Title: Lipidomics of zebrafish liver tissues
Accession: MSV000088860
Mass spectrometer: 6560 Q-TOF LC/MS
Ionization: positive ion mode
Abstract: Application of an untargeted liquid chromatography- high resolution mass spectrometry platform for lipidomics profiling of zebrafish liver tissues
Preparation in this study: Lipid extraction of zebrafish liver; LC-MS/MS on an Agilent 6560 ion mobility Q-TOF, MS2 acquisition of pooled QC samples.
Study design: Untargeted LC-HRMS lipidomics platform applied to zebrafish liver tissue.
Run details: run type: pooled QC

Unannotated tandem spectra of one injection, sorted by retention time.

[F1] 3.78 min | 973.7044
strong (>30%): 487.3520 973.6953
medium (5-30%): 346.3359 469.3427 488.3565

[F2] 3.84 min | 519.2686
strong (>30%): 519.2645
medium (5-30%): 104.1050
weak (<5%): 308.2657 437.2258

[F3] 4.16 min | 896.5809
strong (>30%): 546.3511
medium (5-30%): 104.1077 465.2314 487.2776 568.3235 896.5737
weak (<5%): 390.1857 547.3580

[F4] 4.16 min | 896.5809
strong (>30%): 546.3543 896.5747
medium (5-30%): 415.1538 465.2384 466.2355 562.3290
weak (<5%): 259.1548

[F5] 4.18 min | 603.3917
strong (>30%): 603.3869
medium (5-30%): 87.0428 199.1316 356.3531 542.2303 543.2593
weak (<5%): 487.2790

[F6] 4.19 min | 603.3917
strong (>30%): 603.3929
medium (5-30%): 133.0874 179.1743 250.1770 525.8963

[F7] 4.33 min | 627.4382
strong (>30%): 325.2114 627.4307
medium (5-30%): 60.0669 109.0631 314.3388 325.2711 523.4250
weak (<5%): 206.0860 309.2984 315.2437 346.2301 531.0114

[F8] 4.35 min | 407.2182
strong (>30%): 325.2116
medium (5-30%): 104.9898 165.0908 221.1745 250.1771 326.2116 346.3080
weak (<5%): 348.3242

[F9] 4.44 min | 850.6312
strong (>30%): 199.1318 309.2766 850.6255
medium (5-30%): 87.0415 104.1046 137.0956 151.1448 226.1510 233.2297 311.1834 419.2647 441.3489 442.2693 571.1927
weak (<5%): 641.3502

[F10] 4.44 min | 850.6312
strong (>30%): 850.6231
medium (5-30%): 199.1315 309.2769 310.2810 353.3098 758.8417
weak (<5%): 189.1260 604.9700 769.3841

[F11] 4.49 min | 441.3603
strong (>30%): 441.3545
medium (5-30%): 283.1733 284.1778 331.2919 343.1967 361.2132

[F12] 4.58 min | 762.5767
strong (>30%): 762.5722
medium (5-30%): 125.0942 199.1268 309.2785 352.8912 579.3962

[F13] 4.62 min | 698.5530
strong (>30%): 311.2930 698.5626
medium (5-30%): 312.2985 614.1432 681.5220
weak (<5%): 682.5338

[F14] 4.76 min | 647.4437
strong (>30%): 343.2009
medium (5-30%): 199.1289 385.1891 647.4453
weak (<5%): 317.1893

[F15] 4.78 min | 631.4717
strong (>30%): 327.2287 631.4634
medium (5-30%): 310.2768 328.2254

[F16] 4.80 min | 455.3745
strong (>30%): 455.3707
medium (5-30%): 135.1160 137.0943 217.1204
weak (<5%): 163.0974

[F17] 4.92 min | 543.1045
strong (>30%): 543.1015
medium (5-30%): 209.0267 219.1729 224.0628 283.0432

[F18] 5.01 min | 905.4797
strong (>30%): 521.2075 905.4758
medium (5-30%): 136.9413 492.8200 503.1904
weak (<5%): 522.8570

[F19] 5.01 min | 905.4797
strong (>30%): 905.4742
medium (5-30%): 464.2778 521.1996 645.4879

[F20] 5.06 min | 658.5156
strong (>30%): 383.2366 658.5107
medium (5-30%): 226.1436 415.2507 416.2528 459.8459 641.4850

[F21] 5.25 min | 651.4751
strong (>30%): 345.2168 651.4664
medium (5-30%): 221.0857 309.2804 313.3278 634.5511
weak (<5%): 312.3250

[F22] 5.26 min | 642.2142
strong (>30%): 223.0614 237.0782 281.0504 295.2251 341.0209 355.0683 356.0685 371.1006
medium (5-30%): 203.1787 211.1327 221.0881 267.0077 369.2603 416.0324 429.0945 483.3659 563.0663 607.1703 607.4930
weak (<5%): 95.0860 509.3926

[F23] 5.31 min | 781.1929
strong (>30%): 781.1886
medium (5-30%): 184.0705 203.1403 359.0715 373.0883
weak (<5%): 201.1085 284.2657 300.0760 330.9749 344.0148 345.0155 358.0781 360.0522 372.0972 432.0803 443.3022 447.1229 537.2537 687.0080

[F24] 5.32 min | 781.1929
strong (>30%): 781.1876
medium (5-30%): 225.0697 344.0121 357.0674 358.0691 373.1006 448.1232 508.1035
weak (<5%): 85.1003 183.0995 225.9556 299.0764 300.0810 356.0661 359.0567 374.1010 418.0282 429.0875 431.0883 432.0904 433.0889 447.1242 507.1047 523.1299 746.1861 762.5496 763.5387

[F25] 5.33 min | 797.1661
strong (>30%): 797.1594
medium (5-30%): 184.0735
weak (<5%): 309.2734

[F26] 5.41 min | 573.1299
strong (>30%): 573.1251
medium (5-30%): 327.2003
weak (<5%): 133.0829 556.4150

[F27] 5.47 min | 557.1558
strong (>30%): 557.1519
medium (5-30%): 73.0655 89.0568 111.0036 133.0856 341.0173
weak (<5%): 226.0603

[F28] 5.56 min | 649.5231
strong (>30%): 649.5211
medium (5-30%): 239.1749 352.2579 464.3075

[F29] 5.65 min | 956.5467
strong (>30%): 874.5361
medium (5-30%): 86.0945 282.0518 691.4756 762.5070 816.4562 875.5356 875.9945
weak (<5%): 815.4667

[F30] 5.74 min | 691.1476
strong (>30%): 691.1381
medium (5-30%): 282.0500 284.0518 356.0652 357.0665 358.0681 359.0682 360.0684 528.5019
weak (<5%): 87.0442 104.1032 148.0626 199.1354 223.0601 224.0641 281.0465 283.0491 299.0799 344.0159 355.0706 373.0946 374.1012 376.0956 575.5057

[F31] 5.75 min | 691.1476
strong (>30%): 225.0535 282.0520 284.0518 300.0775 356.0687 357.0680 358.0635 359.0699 371.1030 373.1003 374.0989 375.0978 376.1016
medium (5-30%): 73.0449 283.0463 286.0508 289.2035 360.0662 363.2839 372.1010 434.0725 452.1040

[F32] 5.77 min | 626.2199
strong (>30%): 281.0520 355.0706
medium (5-30%): 223.0637 266.9993 341.0159 342.0156 356.0694 371.1044 429.0891
weak (<5%): 73.0457 93.0717 119.0839 147.0672 207.0336 221.0809 224.0610 248.9892 297.0820 372.0962 415.0334 430.0854 445.1188 519.1367

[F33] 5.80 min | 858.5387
strong (>30%): 858.5360
medium (5-30%): 120.9650 184.0720 207.9988 209.0001 772.9331
weak (<5%): 415.0334 771.4926 801.5361

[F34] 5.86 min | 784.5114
strong (>30%): 86.0975 164.0071 461.2044 602.4611 643.4699 725.4492 741.4498
medium (5-30%): 120.9652 184.0738 190.1695 337.2728 473.0431 601.4586 621.4935 644.4699 726.4498 730.2336

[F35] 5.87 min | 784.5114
strong (>30%): 643.4633 663.4607 664.4564 725.4474 726.4540 767.4532
medium (5-30%): 184.0738 551.3230

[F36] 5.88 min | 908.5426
strong (>30%): 826.5324
medium (5-30%): 184.0724 283.0163 449.3412 621.4855 627.5317 643.4731 648.5002 767.4591 827.5316 908.5447
weak (<5%): 725.4958 828.7053

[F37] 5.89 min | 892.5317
strong (>30%): 833.4581 892.5264
medium (5-30%): 709.4581 710.4493 834.4507 875.6130
weak (<5%): 199.1366

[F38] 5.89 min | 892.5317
strong (>30%): 892.5233
medium (5-30%): 162.9551 201.1128 713.0914 833.4475
weak (<5%): 531.2452 549.0165 569.3174 752.5154

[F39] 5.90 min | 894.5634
strong (>30%): 608.4787 835.4774 894.5549
medium (5-30%): 146.9822 162.9527 196.0726 711.4879 836.4782 841.5658
weak (<5%): 155.0882

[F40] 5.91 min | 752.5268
strong (>30%): 752.5201
medium (5-30%): 693.4469

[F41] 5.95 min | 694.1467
strong (>30%): 694.1410
medium (5-30%): 71.0853 184.0722 185.0790 186.0741 307.2679 601.0993 607.3842
weak (<5%): 506.0564

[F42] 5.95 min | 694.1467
strong (>30%): 694.1414
medium (5-30%): 99.0785 184.0754 551.5001

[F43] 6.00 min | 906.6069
strong (>30%): 184.0730 906.6002
medium (5-30%): 86.0971
weak (<5%): 60.0815 161.0145

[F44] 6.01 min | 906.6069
strong (>30%): 906.6005
medium (5-30%): 184.0736 550.3253
weak (<5%): 71.0739

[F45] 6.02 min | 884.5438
strong (>30%): 802.5361
medium (5-30%): 86.0940 104.1044 184.0749 743.4599 803.5377
weak (<5%): 722.3098

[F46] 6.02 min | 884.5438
strong (>30%): 802.5295 884.5388
medium (5-30%): 313.2728 619.4763 779.5370 782.6069 803.5297 803.5915
weak (<5%): 803.9984

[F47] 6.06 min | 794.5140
strong (>30%): 184.0736
medium (5-30%): 162.9545 185.0771 735.4374 735.4799 736.4447 794.5134
weak (<5%): 86.0959 125.0011 198.0875 606.5522 668.5494

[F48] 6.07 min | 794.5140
strong (>30%): 184.0734 794.5082
medium (5-30%): 86.0943 185.0785 735.4366
weak (<5%): 315.2401 574.4945 595.1833 605.5488 735.9568 782.5822 783.4724

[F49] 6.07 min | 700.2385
strong (>30%): 223.0627 281.0510 355.0703 429.0915
medium (5-30%): 73.0468 147.0675 149.0422 207.0293 266.9977 267.9926 297.0810 312.3021 339.0380 341.0155 342.0185 355.7330 356.0665 371.1021 372.1021 430.0894 445.1187
weak (<5%): 221.0840 309.2247 474.9964

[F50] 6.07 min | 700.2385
strong (>30%): 355.0676 371.1029 445.1203
medium (5-30%): 207.0284 223.0621 224.0650 266.9951 281.0512 297.0841 341.0219 355.2805 356.0740 372.1014 429.0883 430.0933 446.1149 503.1044 504.1034 519.1421 520.1454 593.1530 601.5101 700.2296
weak (<5%): 71.0857 355.6980 369.2653 372.2708 415.0444

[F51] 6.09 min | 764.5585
strong (>30%): 184.0733 623.5038 624.5065
medium (5-30%): 201.1618 337.2735 339.2895 356.0727 357.0706 359.0698 764.5561
weak (<5%): 62.0613 117.0719 119.0864 123.0791 135.1162 148.0686 268.9908 283.0513 287.2316 340.2940 344.2677 358.0647 360.0594 373.0974 375.0941 431.0899 433.0832 725.5602
